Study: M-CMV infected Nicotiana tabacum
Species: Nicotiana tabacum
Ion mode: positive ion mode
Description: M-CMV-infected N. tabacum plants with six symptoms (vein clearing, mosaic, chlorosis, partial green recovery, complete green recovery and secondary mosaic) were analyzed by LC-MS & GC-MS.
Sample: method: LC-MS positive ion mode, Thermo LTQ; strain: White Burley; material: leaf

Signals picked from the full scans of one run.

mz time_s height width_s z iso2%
398.9 166 6.1e5 2 1 -
222.1 166 1.6e5 2 1 -
398.3 166 1.3e5 2 - -
401.9 166 1.2e5 2 - -
849.8 166 8.0e4 2 1 -
224.2 166 7.4e4 2 1 -
402.8 166 6.5e4 2 - -
477.9 166 1.1e5 2 1 -
851.8 166 7.7e4 2 - -
272.8 166 7.3e4 2 - -
479.9 166 6.4e4 3 1 -
331.2 166 6.4e4 3 1 -
430.5 168 6.7e4 2 1 -
96.0 169 2.1e5 5 - -
169.1 170 1.5e5 4 - -
266.1 170 1.0e5 2 1 -
370.0 170 8.6e4 2 1 10
411.4 170 6.2e4 2 1 -
252.2 171 5.7e4 2 - -
188.1 172 8.4e4 2 - -
420.3 172 8.3e4 3 1 9
288.1 173 3.3e5 2 1 -
293.2 173 1.1e5 2 1 -
95.5 175 7.1e4 5 - -
700.2 175 6.9e4 2 1 14
312.1 175 6.9e4 2 - -
96.2 175 2.7e5 4 - -
217.2 175 8.2e4 2 - -
365.2 177 5.9e4 2 1 -
377.3 178 3.0e5 2 1 4
214.1 178 5.8e4 2 - -
399.3 178 8.7e4 2 1 -
406.3 179 1.6e5 4 - -
486.8 179 1.1e5 2 1 -
431.4 179 5.9e4 2 1 -
244.1 179 7.2e6 2 1 -
246.1 179 6.6e6 2 1 1
488.7 179 2.5e5 2 1 -
486.4 179 1.0e5 2 - -
490.8 179 9.1e4 2 1 -
268.1 179 7.5e4 2 1 -
266.1 179 7.4e4 2 1 -
522.0 179 6.6e4 2 1 -
487.2 179 5.8e4 3 - -
374.3 179 1.3e5 2 1 11
280.1 180 7.7e4 14 - -
197.1 182 3.6e5 2 - -
198.1 182 1.2e5 3 - -
219.1 182 5.7e4 2 - -
196.0 182 4.7e5 2 - -
432.3 182 1.2e5 2 1 8
218.1 182 7.4e4 2 - -
519.2 182 6.2e4 2 1 -
406.2 183 2.4e5 2 1 -
411.3 183 1.1e5 2 1 21
209.2 183 5.5e4 2 - -
182.1 184 5.6e4 3 - -
304.1 186 8.2e4 33 - -
401.1 186 7.1e4 6 1 -
423.3 188 7.0e4 2 1 -
537.1 190 2.6e5 2 1 6
96.2 190 3.9e5 5 - -
559.4 190 6.1e4 2 1 -
688.2 193 8.7e4 2 1 14
234.1 193 7.8e6 2 1 1
217.1 193 1.5e6 2 1 2
455.0 193 5.3e5 2 1 3
239.1 193 4.1e5 2 1 -
704.2 193 2.9e5 2 1 13
139.2 193 5.5e4 2 - -
188.1 195 1.9e5 2 1 11
95.8 195 1.7e5 5 - -
210.1 195 7.1e4 2 - -
266.1 196 5.6e5 2 1 -
271.2 196 1.2e5 2 1 -
172.2 196 6.9e4 3 - -
236.1 198 5.7e5 2 1 2
241.1 198 7.1e4 2 1 -
374.2 199 5.6e4 2 1 -
225.1 199 5.3e4 2 - -
321.1 200 2.6e5 2 1 4
343.3 200 9.2e4 2 1 -
704.1 201 3.2e5 2 1 9
688.3 201 1.2e5 2 1 8
473.5 203 2.9e5 2 1 6
321.2 203 1.4e5 2 1 -
304.1 206 8.3e4 22 - -
152.1 206 2.1e5 3 - -
151.1 207 9.7e5 2 - -
150.2 207 8.8e4 3 - -
197.1 208 2.2e5 2 - -
214.1 208 5.4e4 2 - -
389.3 211 6.1e5 2 - -
390.4 211 3.4e5 2 1 8
388.5 212 8.3e4 2 - -
218.2 212 5.6e5 2 1 -
475.5 213 5.8e4 2 1 11
315.3 215 6.7e4 2 - -
378.8 215 9.0e4 3 - -
166.2 215 5.9e4 2 - -
